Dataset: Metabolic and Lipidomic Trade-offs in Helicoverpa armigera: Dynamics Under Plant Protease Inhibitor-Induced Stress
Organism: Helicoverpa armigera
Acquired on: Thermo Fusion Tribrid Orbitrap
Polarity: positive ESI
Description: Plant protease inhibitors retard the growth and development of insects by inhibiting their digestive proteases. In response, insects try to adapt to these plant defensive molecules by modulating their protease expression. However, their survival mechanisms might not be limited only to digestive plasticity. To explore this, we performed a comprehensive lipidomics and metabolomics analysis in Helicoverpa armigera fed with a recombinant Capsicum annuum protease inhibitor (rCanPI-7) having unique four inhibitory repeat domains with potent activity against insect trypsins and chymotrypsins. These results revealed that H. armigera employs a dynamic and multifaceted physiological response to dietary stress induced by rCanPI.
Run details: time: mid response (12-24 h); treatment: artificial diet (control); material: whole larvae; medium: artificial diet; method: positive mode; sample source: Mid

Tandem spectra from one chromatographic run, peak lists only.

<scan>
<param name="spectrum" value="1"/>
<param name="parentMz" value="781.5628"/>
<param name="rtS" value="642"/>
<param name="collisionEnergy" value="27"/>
<moz>86.096 124.999 184.072 185.075</moz>
<intensity>34 20 999 53</intensity>
</scan>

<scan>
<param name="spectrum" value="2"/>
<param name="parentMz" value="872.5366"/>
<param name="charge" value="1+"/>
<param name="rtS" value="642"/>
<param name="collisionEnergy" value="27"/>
<moz>86.096 146.981 184.072 465.234 575.498 599.499 621.481 745.473 804.546</moz>
<intensity>116 350 28 26 50 200 999 466 501</intensity>
</scan>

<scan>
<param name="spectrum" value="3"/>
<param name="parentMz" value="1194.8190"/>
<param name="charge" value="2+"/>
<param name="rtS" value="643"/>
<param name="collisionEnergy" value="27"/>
<moz>81.030 81.266 86.095 146.981 173.497 219.173 259.167 415.172 471.234 527.298 563.224 599.498 619.286 621.481 675.348 711.275 729.286 731.411 745.474 767.335 785.348 787.473 804.546 823.401 841.410 843.533 897.474 899.597 1194.810</moz>
<intensity>23 20 23 40 30 92 24 30 23 27 999 26 570 201 634 54 923 752 163 20 422 201 288 30 186 175 48 147 20</intensity>
</scan>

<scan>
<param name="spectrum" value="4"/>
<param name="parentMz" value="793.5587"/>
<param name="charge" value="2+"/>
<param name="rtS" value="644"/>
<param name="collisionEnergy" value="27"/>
<moz>86.096 146.981 184.072 185.076 599.499 604.535 621.481 622.484 745.473 746.476 782.565 783.568 804.546 805.549</moz>
<intensity>60 106 999 21 44 47 307 51 194 31 100 22 231 46</intensity>
</scan>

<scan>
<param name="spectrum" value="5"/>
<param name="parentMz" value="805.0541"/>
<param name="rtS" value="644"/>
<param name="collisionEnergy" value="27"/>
<moz>86.096 146.981 465.235 599.500 600.503 621.482 622.485 745.473 746.477</moz>
<intensity>158 605 46 211 41 999 207 244 63</intensity>
</scan>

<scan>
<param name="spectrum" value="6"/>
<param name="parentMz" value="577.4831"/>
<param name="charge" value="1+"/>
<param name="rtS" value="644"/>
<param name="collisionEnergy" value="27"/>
<moz>81.069 83.085 93.069 95.085 97.101 99.080 107.085 109.101 111.080 111.116 119.085 121.100 123.116 125.095 133.100 135.116 137.131 149.132 151.111 151.147 159.116 161.131 163.110 163.147 171.100 177.126 179.142 189.111 195.136 239.235 259.204 265.251 277.214 279.230 295.224 577.475</moz>
<intensity>496 363 212 634 477 240 182 454 105 138 118 315 298 446 242 351 135 265 257 107 115 331 126 108 141 178 163 298 158 156 124 415 886 201 172 999</intensity>
</scan>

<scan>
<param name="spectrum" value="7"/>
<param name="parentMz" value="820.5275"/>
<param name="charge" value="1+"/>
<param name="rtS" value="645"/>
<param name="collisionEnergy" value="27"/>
<moz>86.096 162.955 184.072 577.506 599.499 604.535 637.454 761.447 820.519</moz>
<intensity>306 999 61 32 89 80 108 649 171</intensity>
</scan>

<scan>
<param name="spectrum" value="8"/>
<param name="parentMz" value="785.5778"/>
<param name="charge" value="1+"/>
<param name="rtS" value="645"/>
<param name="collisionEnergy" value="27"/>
<moz>86.096 124.999 184.072 185.076 186.076 187.080</moz>
<intensity>39 22 999 339 236 29</intensity>
</scan>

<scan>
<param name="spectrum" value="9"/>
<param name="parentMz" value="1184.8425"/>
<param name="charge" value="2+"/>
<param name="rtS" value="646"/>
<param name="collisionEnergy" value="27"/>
<moz>86.096 124.999 146.981 173.499 184.072 185.076 599.499 621.481 622.484 745.473 746.477 782.564 783.568 804.546 805.549</moz>
<intensity>75 21 102 30 999 34 38 286 82 217 63 184 56 388 116</intensity>
</scan>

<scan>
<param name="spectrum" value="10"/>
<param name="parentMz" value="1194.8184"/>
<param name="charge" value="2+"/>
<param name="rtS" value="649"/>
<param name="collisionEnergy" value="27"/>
<moz>75.038 81.031 81.267 86.096 146.981 173.495 173.505 219.173 259.168 415.173 471.236 527.298 563.224 599.501 619.286 621.481 675.348 711.276 729.286 731.410 745.472 767.343 785.348 787.473 804.546 823.402 841.410 843.534 897.471 899.597</moz>
<intensity>27 37 28 25 58 28 38 86 39 37 21 28 999 30 560 238 643 45 893 723 207 23 426 185 302 32 201 160 70 171</intensity>
</scan>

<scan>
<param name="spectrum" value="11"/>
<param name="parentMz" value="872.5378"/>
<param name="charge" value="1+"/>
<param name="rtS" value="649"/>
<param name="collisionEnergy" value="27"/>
<moz>86.096 146.981 184.072 465.234 575.497 599.499 621.481 745.473 804.546</moz>
<intensity>94 330 38 34 31 169 999 484 487</intensity>
</scan>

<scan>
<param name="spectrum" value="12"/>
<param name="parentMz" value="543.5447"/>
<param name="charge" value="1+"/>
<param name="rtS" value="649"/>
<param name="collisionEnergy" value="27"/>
<moz>256.262 257.265 258.268 259.271 283.261 284.265 284.292 285.268 285.296 286.271 286.299 287.302 311.292 312.296 313.299 314.301 543.541</moz>
<intensity>39 85 62 20 8 25 16 26 31 13 35 13 13 52 68 35 999</intensity>
</scan>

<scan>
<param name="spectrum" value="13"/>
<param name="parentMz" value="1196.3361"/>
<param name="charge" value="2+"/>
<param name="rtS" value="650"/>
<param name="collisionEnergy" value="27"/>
<moz>86.096 146.981 173.497 219.173 465.235 563.224 564.227 599.500 600.502 619.286 620.289 621.481 622.485 623.488 675.349 676.352 729.285 730.289 731.295 731.410 732.414 733.417 745.473 746.476 747.477 785.347 786.352 787.473 788.475 804.546 805.549 806.552 841.412 842.412 844.538 900.602</moz>
<intensity>144 363 63 84 40 560 465 125 60 266 277 863 493 63 268 332 352 434 79 241 425 48 612 402 50 134 246 64 136 999 628 127 47 75 125 97</intensity>
</scan>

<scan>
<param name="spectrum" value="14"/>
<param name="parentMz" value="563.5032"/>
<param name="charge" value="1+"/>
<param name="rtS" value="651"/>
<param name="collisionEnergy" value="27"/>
<moz>81.069 83.085 85.101 93.069 95.085 97.101 107.085 109.101 111.116 119.085 121.100 123.116 133.100 135.116 137.132 147.116 149.131 151.111 151.147 161.132 163.147 165.126 173.131 175.147 179.142 187.147 209.152 245.225 256.262 257.265 261.219 263.235 265.251 279.230 284.293 285.297</moz>
<intensity>800 473 114 111 999 638 174 648 251 142 260 500 227 265 335 263 302 134 148 203 198 191 146 143 141 107 95 305 178 151 121 227 95 427 121 101</intensity>
</scan>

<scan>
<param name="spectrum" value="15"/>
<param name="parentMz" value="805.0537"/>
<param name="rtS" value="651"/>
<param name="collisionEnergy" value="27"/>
<moz>86.096 146.981 465.235 599.500 600.503 621.482 622.485 745.473 746.477</moz>
<intensity>150 593 48 205 42 999 202 253 58</intensity>
</scan>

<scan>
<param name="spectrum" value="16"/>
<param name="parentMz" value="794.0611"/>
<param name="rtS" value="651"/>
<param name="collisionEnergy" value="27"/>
<moz>86.096 124.999 146.981 184.072 185.076 599.499 604.534 610.485 621.481 622.484 734.476 745.473 746.477</moz>
<intensity>88 23 211 999 42 47 159 76 222 77 22 65 26</intensity>
</scan>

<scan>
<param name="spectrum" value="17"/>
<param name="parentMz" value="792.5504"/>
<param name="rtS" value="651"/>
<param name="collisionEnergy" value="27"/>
<moz>81.069 86.096 95.085 109.101 123.116 146.981 184.072 263.235 337.271 587.499 603.530 609.481 733.473 792.546</moz>
<intensity>27 94 45 33 21 346 189 23 27 125 999 517 156 89</intensity>
</scan>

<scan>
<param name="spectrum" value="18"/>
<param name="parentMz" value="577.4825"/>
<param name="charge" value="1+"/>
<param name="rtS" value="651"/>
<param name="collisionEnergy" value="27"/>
<moz>81.069 83.085 93.069 95.085 97.101 99.080 107.085 109.101 111.080 111.116 119.085 121.100 123.116 125.095 133.100 135.116 137.132 147.116 149.132 151.111 159.116 161.131 165.126 171.100 177.126 179.142 189.111 195.137 247.240 259.204 265.251 277.214 279.230 295.225 459.380 577.476</moz>
<intensity>500 276 194 566 346 143 183 426 130 116 134 337 184 221 218 377 123 128 389 217 163 232 116 112 297 118 208 226 196 112 562 999 141 343 146 977</intensity>
</scan>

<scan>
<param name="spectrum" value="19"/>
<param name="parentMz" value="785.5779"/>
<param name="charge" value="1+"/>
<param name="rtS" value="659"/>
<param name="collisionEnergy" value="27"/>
<moz>86.096 124.999 184.072 185.076 186.076 187.080 785.573</moz>
<intensity>39 24 999 329 229 30 25</intensity>
</scan>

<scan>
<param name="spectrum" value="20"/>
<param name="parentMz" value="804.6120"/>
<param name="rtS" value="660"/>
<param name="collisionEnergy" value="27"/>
<moz>86.096 146.981 184.072 197.080 465.234 599.500 621.481 745.473</moz>
<intensity>135 539 241 95 41 209 999 262</intensity>
</scan>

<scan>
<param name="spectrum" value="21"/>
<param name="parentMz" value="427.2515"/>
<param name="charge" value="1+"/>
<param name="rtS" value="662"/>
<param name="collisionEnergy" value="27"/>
<moz>78.971 88.882 123.089 139.111 174.971 185.115 194.994 196.974 197.010 198.989 203.126 205.896 210.989 213.005 214.984 229.000 230.979 232.995 247.010 252.762 263.057 265.072 279.052 279.088 281.067 295.083 297.062 315.072 345.170 347.151 363.145 427.248</moz>
<intensity>17 19 17 21 25 33 44 27 68 43 74 18 60 124 102 470 25 22 58 19 37 213 37 136 220 111 225 29 18 56 39 999</intensity>
</scan>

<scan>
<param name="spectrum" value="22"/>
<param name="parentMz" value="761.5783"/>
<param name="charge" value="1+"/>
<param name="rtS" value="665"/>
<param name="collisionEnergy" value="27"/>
<moz>86.096 184.072 185.076 186.076 187.080 761.574</moz>
<intensity>35 999 364 268 32 23</intensity>
</scan>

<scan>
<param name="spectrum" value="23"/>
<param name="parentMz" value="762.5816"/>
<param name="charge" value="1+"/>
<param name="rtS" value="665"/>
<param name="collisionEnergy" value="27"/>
<moz>86.096 184.072 185.076 186.076 187.080 577.515 762.575</moz>
<intensity>46 999 444 454 105 26 35</intensity>
</scan>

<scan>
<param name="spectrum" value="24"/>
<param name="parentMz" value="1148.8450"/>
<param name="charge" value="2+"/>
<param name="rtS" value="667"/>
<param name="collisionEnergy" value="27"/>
<moz>86.096 146.981 173.501 184.072 185.076 198.088 408.436 575.501 597.481 598.485 721.474 758.564 759.573 780.547 781.547</moz>
<intensity>83 76 90 999 38 23 24 35 195 47 201 161 58 350 81</intensity>
</scan>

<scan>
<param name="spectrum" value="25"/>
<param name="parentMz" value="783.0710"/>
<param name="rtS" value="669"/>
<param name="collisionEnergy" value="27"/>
<moz>86.096 184.072 185.075</moz>
<intensity>34 999 22</intensity>
</scan>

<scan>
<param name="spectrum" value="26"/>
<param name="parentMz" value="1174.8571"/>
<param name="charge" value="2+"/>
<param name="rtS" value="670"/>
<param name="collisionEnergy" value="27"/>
<moz>86.096 146.981 173.496 173.506 184.072 185.076 597.482 598.485 601.516 623.497 624.500 721.474 722.478 747.489 748.492 758.564 759.568 780.547 781.551 784.580 785.585 806.562 807.565</moz>
<intensity>65 109 42 21 999 36 84 28 29 165 54 67 23 155 40 58 23 126 49 127 49 220 80</intensity>
</scan>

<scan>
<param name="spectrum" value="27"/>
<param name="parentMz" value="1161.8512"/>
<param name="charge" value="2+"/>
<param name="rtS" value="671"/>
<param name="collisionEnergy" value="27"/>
<moz>86.096 146.981 173.502 184.072 185.075 597.481 598.486 623.497 624.500 721.473 722.477 747.488 758.565 759.567 780.547 781.548 784.579 785.583 806.562 807.563</moz>
<intensity>61 109 55 999 25 149 38 76 21 141 51 73 127 45 239 76 52 22 114 34</intensity>
</scan>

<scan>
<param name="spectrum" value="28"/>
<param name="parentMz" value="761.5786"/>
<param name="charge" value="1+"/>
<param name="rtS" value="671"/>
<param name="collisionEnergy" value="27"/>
<moz>86.096 184.072 185.076 186.076 187.080 761.574</moz>
<intensity>38 999 353 260 34 27</intensity>
</scan>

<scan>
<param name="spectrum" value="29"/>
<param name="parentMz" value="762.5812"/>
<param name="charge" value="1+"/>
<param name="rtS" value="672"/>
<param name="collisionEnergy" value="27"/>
<moz>86.096 184.072 185.076 186.076 187.080 577.515 762.575</moz>
<intensity>51 999 461 463 111 22 30</intensity>
</scan>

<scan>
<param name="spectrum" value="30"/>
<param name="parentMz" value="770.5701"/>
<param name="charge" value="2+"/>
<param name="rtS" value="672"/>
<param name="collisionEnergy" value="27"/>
<moz>86.096 146.981 184.072 185.076 597.481 598.485 629.538 721.473 770.564 780.546 781.550</moz>
<intensity>25 20 999 21 29 27 57 22 76 24 32</intensity>
</scan>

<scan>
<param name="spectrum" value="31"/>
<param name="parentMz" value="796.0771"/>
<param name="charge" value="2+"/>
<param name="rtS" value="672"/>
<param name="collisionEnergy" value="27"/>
<moz>86.096 146.981 184.072 185.076 601.515 623.497 624.500 747.488 748.492 784.580 785.583 806.562 807.565</moz>
<intensity>61 117 999 36 43 239 77 153 56 88 33 183 88</intensity>
</scan>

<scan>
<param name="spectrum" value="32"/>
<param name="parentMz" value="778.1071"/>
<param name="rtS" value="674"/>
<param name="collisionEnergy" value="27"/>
<moz>128.966 184.072 202.940 312.928 406.448 406.490 445.750 450.688 595.467 607.886 658.229</moz>
<intensity>225 999 197 214 289 227 219 221 311 223 245</intensity>
</scan>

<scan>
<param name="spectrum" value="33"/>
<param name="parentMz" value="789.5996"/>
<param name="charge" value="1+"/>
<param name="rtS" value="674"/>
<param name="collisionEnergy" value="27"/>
<moz>81.069 86.096 95.085 97.101 109.100 123.116 184.072 185.076 186.076 187.080 188.081 350.267 603.531 604.534</moz>
<intensity>45 44 58 28 36 29 820 342 493 133 35 22 112 999</intensity>
</scan>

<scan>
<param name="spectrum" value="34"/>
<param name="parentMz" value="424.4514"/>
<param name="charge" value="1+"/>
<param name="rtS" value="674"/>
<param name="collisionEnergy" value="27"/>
<moz>256.261 424.448</moz>
<intensity>6 999</intensity>
</scan>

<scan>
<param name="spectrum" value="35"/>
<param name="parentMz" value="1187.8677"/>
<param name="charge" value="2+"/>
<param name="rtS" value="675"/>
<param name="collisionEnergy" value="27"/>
<moz>86.096 146.981 173.501 184.072 185.076 601.516 623.497 624.500 747.489 748.493 784.580 785.583 806.562 807.565 808.568</moz>
<intensity>94 126 63 999 33 45 256 95 230 69 186 70 354 135 22</intensity>
</scan>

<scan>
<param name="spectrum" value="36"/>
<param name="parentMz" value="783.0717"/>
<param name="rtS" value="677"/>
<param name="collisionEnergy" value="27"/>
<moz>86.096 184.072 185.075</moz>
<intensity>35 999 22</intensity>
</scan>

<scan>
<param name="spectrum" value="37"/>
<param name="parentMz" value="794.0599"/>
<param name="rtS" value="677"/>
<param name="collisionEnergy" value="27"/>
<moz>81.069 86.096 95.085 146.981 184.072 465.236 575.500 576.503 597.481 598.485 601.516 602.519 604.532 605.545 623.497 624.500 625.504 721.473 722.475 747.488 748.492 780.545 781.549</moz>
<intensity>27 274 48 999 413 46 158 51 583 214 127 50 40 82 600 190 21 198 93 191 69 134 56</intensity>
</scan>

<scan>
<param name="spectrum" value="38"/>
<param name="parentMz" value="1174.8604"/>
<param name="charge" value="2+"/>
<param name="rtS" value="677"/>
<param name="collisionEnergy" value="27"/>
<moz>86.096 146.981 173.501 184.072 185.076 597.481 598.484 601.515 623.497 624.500 721.473 722.479 747.489 748.492 758.564 759.570 780.547 781.549 784.580 785.584 806.562 807.565</moz>
<intensity>66 107 37 999 27 86 28 22 179 55 74 25 140 41 77 25 122 46 125 47 232 82</intensity>
</scan>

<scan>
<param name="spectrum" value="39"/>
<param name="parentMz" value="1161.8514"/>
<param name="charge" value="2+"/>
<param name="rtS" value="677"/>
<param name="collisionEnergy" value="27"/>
<moz>86.096 146.981 173.494 173.504 184.072 185.075 575.499 597.481 598.485 623.496 721.473 722.476 747.488 758.564 759.570 780.546 781.549 784.579 785.585 806.562 807.568</moz>
<intensity>74 113 20 47 999 36 31 143 47 103 155 51 77 116 37 284 86 69 28 128 46</intensity>
</scan>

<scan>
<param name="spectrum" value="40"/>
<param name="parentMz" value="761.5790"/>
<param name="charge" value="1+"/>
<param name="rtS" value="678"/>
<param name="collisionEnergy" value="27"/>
<moz>86.096 184.072 185.076 186.076 187.080 761.574</moz>
<intensity>34 999 345 254 34 23</intensity>
</scan>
